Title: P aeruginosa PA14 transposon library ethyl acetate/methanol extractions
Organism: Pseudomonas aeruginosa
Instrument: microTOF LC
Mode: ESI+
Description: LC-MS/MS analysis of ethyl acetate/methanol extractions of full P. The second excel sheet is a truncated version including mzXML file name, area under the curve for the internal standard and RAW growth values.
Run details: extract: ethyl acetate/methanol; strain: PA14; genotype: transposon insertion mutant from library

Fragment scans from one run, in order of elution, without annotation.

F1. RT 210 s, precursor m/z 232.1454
ions = {130.064: 152, 146.053: 537, 147.070: 333, 159.064: 193, 173.098: 175, 174.123: 123, 175.060: 999, 186.053: 315, 188.076: 193, 230.147: 228}

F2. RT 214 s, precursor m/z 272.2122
ions = {79.052: 116, 102.091: 100, 144.080: 87, 147.985: 71, 157.076: 106, 159.066: 606, 160.069: 268, 169.080: 93, 172.074: 487, 173.077: 68, 175.061: 290, 178.056: 74, 182.102: 81, 184.076: 319, 185.087: 155, 186.092: 77, 189.109: 113, 198.083: 61, 228.147: 126, 230.173: 71, 238.122: 126, 247.918: 77, 270.185: 999}

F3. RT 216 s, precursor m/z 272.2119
ions = {145.050: 104, 147.064: 111, 156.082: 89, 158.052: 136, 159.069: 594, 160.070: 209, 161.080: 95, 162.051: 145, 167.080: 60, 168.079: 120, 169.083: 85, 172.075: 357, 173.081: 231, 174.047: 85, 184.076: 999, 185.080: 187, 186.071: 76, 198.087: 161, 199.089: 82, 200.115: 79, 202.087: 51, 236.139: 60, 240.132: 76, 247.006: 142, 270.184: 793}

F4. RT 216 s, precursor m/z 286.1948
ions = {81.070: 183, 120.044: 202, 154.063: 171, 159.071: 999, 160.074: 145, 161.039: 228, 162.056: 177, 170.093: 234, 171.058: 164, 172.076: 266, 174.051: 101, 175.064: 500, 183.072: 126, 184.073: 310, 185.087: 310, 186.064: 139, 187.089: 171, 188.063: 95, 189.073: 158, 192.065: 234, 198.090: 613, 200.079: 196, 238.131: 126, 240.132: 221, 241.131: 221, 245.985: 126, 270.177: 190, 271.181: 183, 284.116: 183}

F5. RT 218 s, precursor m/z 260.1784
ions = {146.058: 176, 147.069: 259, 158.058: 155, 159.069: 655, 162.056: 133, 163.058: 88, 172.079: 252, 175.064: 999, 176.068: 180, 184.075: 135, 185.083: 78, 186.091: 287, 188.073: 135, 189.080: 100, 198.089: 111, 199.095: 59, 200.090: 57, 212.104: 55, 258.150: 122}

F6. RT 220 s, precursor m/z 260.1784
ions = {118.069: 60, 130.064: 58, 146.060: 144, 147.068: 148, 158.061: 80, 159.069: 573, 160.071: 152, 162.055: 194, 163.057: 53, 172.077: 187, 173.079: 73, 174.059: 49, 175.063: 999, 176.069: 202, 183.067: 46, 184.075: 78, 185.082: 62, 186.087: 332, 187.090: 62, 188.069: 237, 196.070: 56, 198.086: 102, 242.154: 44, 258.155: 47}

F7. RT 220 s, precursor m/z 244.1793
ions = {120.051: 108, 146.069: 116, 147.064: 83, 148.995: 153, 159.068: 999, 160.068: 303, 162.052: 145, 169.047: 116, 172.073: 514, 174.056: 153, 175.058: 178, 182.093: 79, 184.075: 303, 185.090: 128, 186.082: 199, 188.072: 178, 213.077: 99, 237.139: 79, 242.149: 327}

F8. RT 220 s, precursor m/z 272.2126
ions = {105.035: 109, 120.086: 66, 145.046: 98, 152.037: 57, 159.068: 740, 160.074: 155, 162.052: 72, 168.082: 132, 172.076: 350, 173.084: 253, 175.065: 152, 184.075: 411, 185.083: 545, 186.091: 69, 187.063: 100, 197.169: 112, 198.092: 86, 202.106: 63, 228.147: 72, 270.185: 999}

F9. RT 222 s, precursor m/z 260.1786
ions = {104.045: 47, 130.064: 175, 144.042: 74, 146.060: 133, 147.070: 264, 158.062: 323, 159.068: 999, 160.076: 91, 161.053: 67, 162.056: 298, 172.075: 437, 173.085: 80, 175.063: 784, 176.068: 207, 184.077: 131, 185.079: 44, 186.090: 457, 187.094: 69, 188.072: 226, 189.074: 114, 198.098: 53, 199.088: 72, 200.105: 71, 242.149: 69, 258.156: 115}

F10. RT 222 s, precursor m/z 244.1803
ions = {105.029: 93, 130.064: 100, 145.054: 90, 146.070: 86, 158.053: 93, 159.068: 999, 162.064: 46, 162.873: 63, 172.077: 206, 174.057: 136, 175.062: 93, 179.001: 83, 184.074: 239, 185.085: 129, 186.057: 193, 192.066: 66, 198.101: 80, 242.158: 86}

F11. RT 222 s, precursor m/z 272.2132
ions = {132.078: 59, 143.080: 59, 146.059: 111, 156.072: 61, 157.093: 73, 158.061: 75, 159.068: 448, 160.070: 69, 161.072: 75, 162.052: 50, 172.075: 369, 175.057: 63, 176.071: 59, 184.077: 963, 185.086: 281, 186.089: 138, 188.063: 65, 189.093: 63, 198.088: 103, 200.116: 52, 202.104: 63, 207.055: 50, 212.093: 92, 229.063: 65, 230.251: 46, 270.186: 999}

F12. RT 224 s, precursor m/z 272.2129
ions = {62.004: 76, 106.064: 79, 130.070: 136, 144.050: 66, 146.065: 60, 156.072: 96, 158.061: 104, 159.069: 860, 160.073: 134, 166.061: 71, 168.077: 177, 169.089: 55, 172.077: 835, 173.084: 101, 174.056: 153, 175.060: 235, 176.063: 68, 183.070: 98, 184.076: 540, 184.159: 41, 185.083: 232, 186.089: 66, 187.094: 52, 188.073: 79, 189.074: 85, 194.067: 87, 198.086: 150, 199.099: 57, 201.073: 139, 204.103: 68, 212.112: 60, 213.109: 82, 256.115: 60, 270.188: 999}

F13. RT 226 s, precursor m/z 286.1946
ions = {104.045: 80, 115.055: 122, 130.064: 160, 140.138: 134, 145.062: 260, 147.067: 172, 156.076: 147, 158.060: 264, 159.069: 495, 160.077: 227, 161.072: 130, 162.060: 122, 168.087: 105, 170.093: 139, 172.079: 222, 173.082: 109, 174.048: 164, 175.066: 269, 176.063: 130, 182.102: 105, 183.067: 164, 184.079: 437, 185.084: 193, 186.072: 139, 195.063: 109, 197.089: 126, 198.088: 504, 199.097: 210, 202.116: 139, 225.010: 92, 247.137: 147, 254.150: 126, 256.166: 143, 270.188: 999, 271.198: 88, 284.193: 109}

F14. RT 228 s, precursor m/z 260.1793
ions = {130.065: 115, 146.062: 107, 147.068: 99, 158.060: 188, 159.069: 999, 160.070: 148, 162.056: 251, 172.077: 411, 173.079: 53, 175.064: 638, 176.067: 118, 184.077: 72, 185.082: 45, 186.092: 386, 187.097: 79, 188.072: 124, 189.079: 42, 198.097: 43, 214.123: 43, 242.150: 56}

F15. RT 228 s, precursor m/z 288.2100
ions = {146.056: 65, 156.080: 60, 158.061: 74, 159.069: 340, 160.074: 164, 162.055: 116, 172.077: 158, 173.085: 73, 174.064: 49, 175.061: 99, 176.065: 115, 183.072: 61, 184.080: 272, 185.081: 44, 186.086: 102, 188.072: 71, 198.093: 204, 199.099: 138, 240.146: 52, 270.186: 999, 271.193: 116, 286.180: 392}

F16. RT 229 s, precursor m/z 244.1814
ions = {147.068: 84, 158.069: 84, 159.068: 999, 160.070: 338, 168.087: 93, 172.075: 861, 173.090: 111, 175.064: 662, 176.063: 102, 184.008: 147, 184.077: 515, 185.092: 284, 186.056: 289, 188.076: 151, 190.087: 142, 199.089: 129, 200.071: 151, 212.074: 120, 242.156: 133}

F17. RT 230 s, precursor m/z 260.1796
ions = {130.066: 57, 144.048: 64, 146.060: 176, 147.068: 152, 158.060: 245, 159.068: 999, 160.072: 217, 162.056: 337, 172.075: 378, 173.082: 66, 175.063: 748, 176.068: 125, 183.065: 77, 184.076: 125, 186.092: 420, 187.097: 89, 188.071: 205, 198.093: 239, 200.104: 43, 214.125: 48, 258.152: 124}

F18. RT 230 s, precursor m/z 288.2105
ions = {91.053: 43, 105.035: 49, 116.049: 49, 130.071: 46, 144.067: 48, 146.054: 54, 156.080: 62, 158.062: 46, 159.069: 659, 160.076: 119, 161.083: 67, 162.056: 162, 168.087: 42, 171.072: 43, 172.079: 381, 174.056: 42, 175.064: 358, 176.064: 55, 183.066: 394, 184.073: 192, 185.083: 100, 186.059: 152, 187.099: 43, 188.070: 122, 189.078: 48, 197.080: 119, 198.090: 532, 199.096: 58, 200.102: 68, 213.110: 43, 226.123: 100, 240.139: 86, 268.167: 101, 270.185: 999, 271.188: 248, 286.179: 626}

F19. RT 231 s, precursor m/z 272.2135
ions = {132.063: 43, 144.020: 63, 147.072: 91, 151.150: 82, 155.960: 45, 158.069: 49, 159.068: 903, 160.070: 153, 161.072: 56, 168.082: 90, 172.076: 498, 173.090: 112, 174.051: 56, 174.982: 47, 175.070: 131, 183.066: 62, 184.076: 805, 185.080: 187, 186.086: 181, 187.099: 75, 198.101: 56, 214.121: 56, 224.103: 69, 270.185: 999}

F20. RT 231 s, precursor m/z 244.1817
ions = {120.086: 74, 131.069: 74, 146.069: 92, 147.069: 135, 148.063: 86, 159.069: 999, 160.075: 83, 161.056: 80, 172.075: 423, 173.102: 86, 174.056: 119, 175.060: 668, 184.068: 165, 185.087: 159, 186.054: 181, 187.055: 67, 188.076: 233, 200.107: 77, 201.082: 86, 204.112: 107, 214.130: 113, 217.135: 86, 242.159: 92}

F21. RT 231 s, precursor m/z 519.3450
ions = {159.064: 51, 183.084: 63, 184.068: 46, 224.991: 65, 250.187: 43, 258.149: 189, 259.155: 166, 260.164: 999, 261.172: 149, 276.159: 40, 292.155: 46, 395.487: 40, 517.374: 45}

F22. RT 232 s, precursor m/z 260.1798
ions = {130.066: 55, 144.046: 59, 146.062: 168, 147.068: 135, 148.071: 44, 156.084: 40, 158.059: 197, 159.069: 840, 160.073: 114, 162.057: 187, 163.059: 57, 172.076: 397, 173.081: 74, 175.064: 999, 176.068: 144, 183.068: 87, 184.077: 211, 185.080: 67, 186.090: 359, 187.090: 40, 188.073: 151, 189.077: 52, 198.093: 138, 199.095: 48, 200.108: 52, 214.121: 63, 258.151: 159}

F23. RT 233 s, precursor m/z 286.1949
ions = {102.091: 81, 115.089: 84, 116.056: 162, 129.070: 111, 156.080: 78, 158.060: 440, 159.071: 580, 160.082: 84, 162.058: 192, 163.964: 78, 168.079: 100, 172.075: 265, 173.082: 135, 174.073: 92, 175.063: 389, 176.063: 81, 177.050: 119, 183.068: 262, 184.075: 999, 185.083: 84, 186.086: 184, 187.085: 68, 188.085: 124, 189.083: 138, 198.093: 667, 199.094: 151, 212.105: 122, 225.144: 103, 226.126: 127, 228.137: 105, 240.144: 192, 242.946: 78, 254.156: 108, 268.171: 92, 270.191: 70, 284.177: 221}

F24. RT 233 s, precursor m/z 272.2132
ions = {72.084: 43, 130.071: 73, 140.050: 58, 143.080: 43, 144.045: 55, 154.056: 44, 158.059: 141, 159.069: 822, 160.076: 210, 161.066: 44, 168.084: 138, 170.060: 48, 172.075: 339, 173.082: 162, 174.084: 63, 175.060: 107, 178.056: 51, 184.076: 815, 185.081: 397, 186.087: 349, 187.089: 136, 188.079: 44, 196.088: 48, 198.099: 73, 199.104: 46, 202.086: 49, 212.110: 97, 214.093: 44, 228.109: 44, 270.187: 999}

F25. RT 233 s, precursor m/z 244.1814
ions = {146.061: 80, 147.069: 80, 154.079: 68, 158.057: 157, 159.068: 999, 160.076: 388, 168.079: 56, 169.097: 71, 172.078: 483, 172.152: 62, 173.082: 148, 175.063: 196, 176.071: 104, 177.037: 68, 183.066: 74, 184.075: 448, 185.082: 433, 186.070: 287, 188.102: 107, 226.043: 89, 242.152: 243}

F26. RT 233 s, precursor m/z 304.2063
ions = {159.076: 110, 174.052: 93, 175.062: 52, 176.068: 124, 184.077: 83, 185.090: 90, 188.076: 183, 193.021: 86, 198.092: 210, 201.064: 110, 262.178: 72, 265.107: 86, 286.181: 999, 286.269: 76, 287.178: 251, 302.167: 110}

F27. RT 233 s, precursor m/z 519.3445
ions = {162.060: 41, 186.062: 57, 199.116: 69, 210.065: 47, 244.159: 46, 246.145: 51, 258.151: 352, 260.166: 999, 261.167: 249, 262.178: 118, 357.675: 58, 501.949: 41}

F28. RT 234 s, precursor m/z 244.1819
ions = {130.064: 52, 159.069: 999, 160.072: 199, 172.076: 410, 173.081: 88, 184.074: 317, 185.085: 92, 186.066: 42, 242.154: 230}

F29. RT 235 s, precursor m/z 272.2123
ions = {145.054: 43, 146.058: 77, 147.064: 51, 158.061: 43, 159.069: 682, 160.076: 119, 168.079: 72, 169.089: 41, 172.077: 313, 173.076: 70, 174.084: 57, 175.065: 92, 184.077: 484, 185.081: 207, 186.086: 197, 187.090: 43, 188.072: 95, 196.073: 51, 198.091: 123, 199.101: 79, 202.086: 42, 214.090: 53, 247.196: 47, 270.186: 999}

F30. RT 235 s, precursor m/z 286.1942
ions = {130.067: 114, 132.041: 67, 144.081: 119, 145.050: 77, 146.060: 270, 156.078: 134, 157.089: 106, 158.060: 218, 159.072: 999, 160.073: 205, 162.056: 255, 172.079: 418, 173.083: 124, 175.063: 482, 176.069: 255, 183.068: 363, 184.075: 584, 185.086: 171, 186.082: 356, 187.092: 79, 188.072: 153, 196.070: 82, 198.091: 816, 199.091: 274, 202.088: 67, 209.142: 69, 210.092: 94, 212.105: 91, 214.112: 74, 226.130: 67, 227.121: 67, 245.176: 96, 266.094: 74, 268.167: 82, 270.177: 67, 284.185: 87}
